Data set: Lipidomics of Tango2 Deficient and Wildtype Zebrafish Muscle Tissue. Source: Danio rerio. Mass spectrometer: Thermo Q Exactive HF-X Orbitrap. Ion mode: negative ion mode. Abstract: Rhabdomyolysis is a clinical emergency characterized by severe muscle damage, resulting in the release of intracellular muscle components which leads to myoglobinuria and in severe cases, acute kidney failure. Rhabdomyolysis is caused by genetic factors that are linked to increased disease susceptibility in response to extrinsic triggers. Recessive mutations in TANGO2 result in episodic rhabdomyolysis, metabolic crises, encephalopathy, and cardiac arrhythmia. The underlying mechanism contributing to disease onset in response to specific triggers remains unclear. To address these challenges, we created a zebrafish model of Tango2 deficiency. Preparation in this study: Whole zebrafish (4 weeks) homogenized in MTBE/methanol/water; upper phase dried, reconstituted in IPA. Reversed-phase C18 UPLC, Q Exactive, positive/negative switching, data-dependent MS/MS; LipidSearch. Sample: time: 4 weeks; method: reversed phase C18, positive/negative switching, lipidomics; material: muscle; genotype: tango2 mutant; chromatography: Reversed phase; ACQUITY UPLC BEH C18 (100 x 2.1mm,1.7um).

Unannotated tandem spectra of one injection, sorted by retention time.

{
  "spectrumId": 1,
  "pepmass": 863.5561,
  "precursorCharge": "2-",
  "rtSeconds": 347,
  "MZ": [60.9233, 60.9263, 70.8293, 73.8531, 213.0145, 301.6530, 347.0160, 380.4893, 442.3992, 709.4789],
  "ab": [376, 678, 300, 315, 999, 686, 392, 309, 311, 987]
}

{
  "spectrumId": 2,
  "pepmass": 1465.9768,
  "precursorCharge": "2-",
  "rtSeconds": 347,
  "MZ": [107.9186, 116.1566, 216.7068, 216.7331, 254.0956, 442.2149, 1196.5314, 1295.2866, 1305.9904],
  "ab": [169, 166, 999, 563, 167, 213, 213, 264, 209]
}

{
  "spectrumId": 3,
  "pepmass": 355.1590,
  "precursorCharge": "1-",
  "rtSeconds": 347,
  "MZ": [84.9375, 99.9249, 100.9326, 115.9199, 116.9277, 219.0533, 314.9848, 334.9896, 343.1562, 355.1578],
  "ab": [79, 406, 159, 146, 999, 51, 101, 73, 52, 762]
}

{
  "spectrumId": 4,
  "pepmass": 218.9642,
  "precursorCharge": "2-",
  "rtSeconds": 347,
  "MZ": [129.8663, 160.8416, 170.9871, 174.9895, 178.9931, 190.9916, 198.9816, 198.9995, 201.8348, 215.6815],
  "ab": [66, 999, 78, 232, 104, 75, 101, 162, 158, 209]
}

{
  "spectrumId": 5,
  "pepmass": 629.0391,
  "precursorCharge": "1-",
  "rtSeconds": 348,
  "MZ": [216.0773, 216.1025, 240.7446, 416.0287, 468.0740, 502.9717, 609.0315, 629.0392],
  "ab": [23, 126, 15, 18, 15, 14, 20, 999]
}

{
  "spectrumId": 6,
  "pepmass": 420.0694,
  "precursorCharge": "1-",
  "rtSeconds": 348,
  "MZ": [162.8385, 164.8356, 383.1018, 420.0700],
  "ab": [54, 999, 23, 331]
}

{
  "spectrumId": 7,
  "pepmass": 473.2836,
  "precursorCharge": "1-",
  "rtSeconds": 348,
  "MZ": [202.9927, 205.1602, 412.9850, 426.1895, 432.9924, 452.9973, 473.2834],
  "ab": [14, 33, 15, 14, 39, 15, 999]
}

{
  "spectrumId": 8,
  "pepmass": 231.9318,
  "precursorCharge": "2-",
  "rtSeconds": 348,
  "MZ": [99.9248, 100.9329, 115.9200, 116.9277, 127.8694, 129.9356, 143.9519, 175.9416, 186.9349, 187.9417],
  "ab": [665, 247, 417, 289, 999, 234, 313, 798, 356, 501]
}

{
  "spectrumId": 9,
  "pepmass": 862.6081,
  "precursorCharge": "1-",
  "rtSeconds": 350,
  "MZ": [131.0460, 166.8815, 200.8811, 213.0144, 217.2724, 225.7928, 244.8932, 334.3865],
  "ab": [120, 141, 133, 439, 999, 140, 131, 123]
}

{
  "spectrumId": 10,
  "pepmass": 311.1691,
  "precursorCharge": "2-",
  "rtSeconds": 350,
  "MZ": [60.7308, 98.9548, 136.9095, 183.0120, 216.0265, 216.0514, 250.9938, 271.0002, 290.9841, 311.1693],
  "ab": [20, 14, 15, 92, 21, 83, 16, 28, 88, 999]
}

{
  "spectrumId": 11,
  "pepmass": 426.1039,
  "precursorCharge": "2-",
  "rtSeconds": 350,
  "MZ": [60.7282, 60.7313, 122.8931, 125.8724, 126.8804, 157.8624, 216.0360, 378.1284, 381.1064, 426.1067],
  "ab": [28, 31, 20, 999, 156, 255, 188, 52, 530, 56]
}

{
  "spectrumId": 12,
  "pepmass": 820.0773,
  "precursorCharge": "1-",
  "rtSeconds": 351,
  "MZ": [60.9204, 61.8933, 173.8625, 270.0046, 479.2851, 701.6613, 820.0749],
  "ab": [314, 113, 104, 118, 111, 258, 999]
}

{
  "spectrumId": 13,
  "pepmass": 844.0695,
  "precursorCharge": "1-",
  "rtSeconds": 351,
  "MZ": [60.7117, 77.7049, 95.6596, 106.5629, 136.5505, 216.2549, 301.7097, 623.3956],
  "ab": [245, 87, 81, 95, 92, 999, 91, 99]
}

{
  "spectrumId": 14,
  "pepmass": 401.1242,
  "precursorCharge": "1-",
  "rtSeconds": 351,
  "MZ": [144.8706, 161.8934, 162.8928, 216.7525, 255.2334, 313.1840, 340.9893, 360.9908, 381.0085, 401.1233],
  "ab": [46, 69, 999, 109, 60, 51, 58, 30, 31, 747]
}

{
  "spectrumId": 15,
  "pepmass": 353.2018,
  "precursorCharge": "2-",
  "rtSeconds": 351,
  "MZ": [96.9591, 97.9303, 102.9478, 114.9337, 122.9745, 146.9381, 216.2826, 312.9902, 332.9894, 353.2015],
  "ab": [347, 26, 29, 66, 27, 39, 139, 41, 41, 999]
}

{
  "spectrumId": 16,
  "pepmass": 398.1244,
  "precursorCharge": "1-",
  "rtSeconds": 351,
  "MZ": [56.0453, 90.9475, 96.9590, 99.9248, 141.8672, 142.8760, 158.8923, 159.8932, 216.2599, 398.1249],
  "ab": [28, 25, 124, 28, 81, 36, 114, 999, 128, 739]
}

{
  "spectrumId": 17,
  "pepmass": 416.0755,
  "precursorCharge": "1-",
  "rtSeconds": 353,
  "MZ": [160.8416, 381.1061, 416.0754],
  "ab": [999, 34, 343]
}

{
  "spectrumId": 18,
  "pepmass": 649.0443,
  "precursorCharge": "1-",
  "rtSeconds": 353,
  "MZ": [213.0149, 215.2052, 215.2316, 347.0099, 367.0201, 387.0223, 435.0233, 580.0505, 629.0358, 649.0460],
  "ab": [27, 153, 47, 21, 30, 19, 205, 22, 36, 999]
}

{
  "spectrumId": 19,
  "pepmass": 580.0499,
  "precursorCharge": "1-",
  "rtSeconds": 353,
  "MZ": [61.0593, 270.7414, 314.2540, 367.0350, 452.0157, 471.0368, 491.0468, 559.0355, 560.0445, 580.0499],
  "ab": [7, 6, 7, 85, 7, 9, 16, 18, 26, 999]
}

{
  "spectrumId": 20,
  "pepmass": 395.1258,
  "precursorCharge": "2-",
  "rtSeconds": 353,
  "MZ": [60.9187, 156.8943, 156.9550, 286.9951, 306.9983, 314.9902, 334.9955, 354.9847, 374.9989, 395.1248],
  "ab": [54, 999, 46, 59, 36, 75, 46, 55, 79, 738]
}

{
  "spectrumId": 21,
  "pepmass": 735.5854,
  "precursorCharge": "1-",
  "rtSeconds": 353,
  "MZ": [60.8954, 60.9151, 60.9182, 208.8103, 227.1071, 294.3363, 511.1890, 549.3842, 656.9528, 701.2061],
  "ab": [544, 728, 999, 498, 726, 500, 577, 561, 574, 897]
}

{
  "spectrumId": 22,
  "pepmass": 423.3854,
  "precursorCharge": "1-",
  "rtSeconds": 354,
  "MZ": [158.8927, 166.8326, 402.9838, 423.3853],
  "ab": [5, 12, 5, 999]
}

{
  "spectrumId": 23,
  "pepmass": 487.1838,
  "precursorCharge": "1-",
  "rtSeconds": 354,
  "MZ": [73.0397, 85.0397, 173.0574, 203.2171, 215.9285, 259.1067, 301.1131, 414.1693, 487.1844],
  "ab": [726, 78, 71, 25, 271, 999, 29, 27, 579]
}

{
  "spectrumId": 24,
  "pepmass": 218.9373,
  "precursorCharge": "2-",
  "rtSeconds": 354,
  "MZ": [129.8664, 160.8416, 170.9869, 174.9891, 178.9925, 198.9833, 199.0001, 201.8347, 215.6813, 215.7075],
  "ab": [57, 999, 39, 90, 56, 52, 82, 74, 61, 58]
}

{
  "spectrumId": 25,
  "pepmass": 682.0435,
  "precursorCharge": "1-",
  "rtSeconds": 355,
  "MZ": [143.0109, 160.8418, 213.0149, 218.2028, 229.0105, 239.0125, 453.0335, 629.7145, 650.0605, 682.0444],
  "ab": [175, 52, 349, 174, 55, 61, 999, 45, 98, 440]
}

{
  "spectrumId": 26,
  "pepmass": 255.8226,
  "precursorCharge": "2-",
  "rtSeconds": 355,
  "MZ": [201.8348, 219.8454],
  "ab": [22, 999]
}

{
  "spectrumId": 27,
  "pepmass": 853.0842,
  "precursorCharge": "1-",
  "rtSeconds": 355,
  "MZ": [125.9823, 179.0519, 215.8967, 358.2814, 468.5631, 531.3496, 697.5147, 741.9619, 853.0809],
  "ab": [104, 82, 999, 96, 87, 93, 85, 87, 461]
}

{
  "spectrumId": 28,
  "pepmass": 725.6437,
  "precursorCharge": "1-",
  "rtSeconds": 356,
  "MZ": [60.9176, 94.8796, 113.1450, 392.1871, 562.1915, 701.4448],
  "ab": [999, 326, 281, 352, 363, 474]
}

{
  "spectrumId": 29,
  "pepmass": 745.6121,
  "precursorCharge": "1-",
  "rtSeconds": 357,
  "MZ": [63.9114, 218.1436, 218.1694, 625.9100, 699.5999, 739.7510],
  "ab": [246, 999, 531, 283, 557, 285]
}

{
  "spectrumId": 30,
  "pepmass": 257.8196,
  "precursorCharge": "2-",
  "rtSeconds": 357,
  "MZ": [219.8454, 221.8424, 257.8192],
  "ab": [483, 999, 27]
}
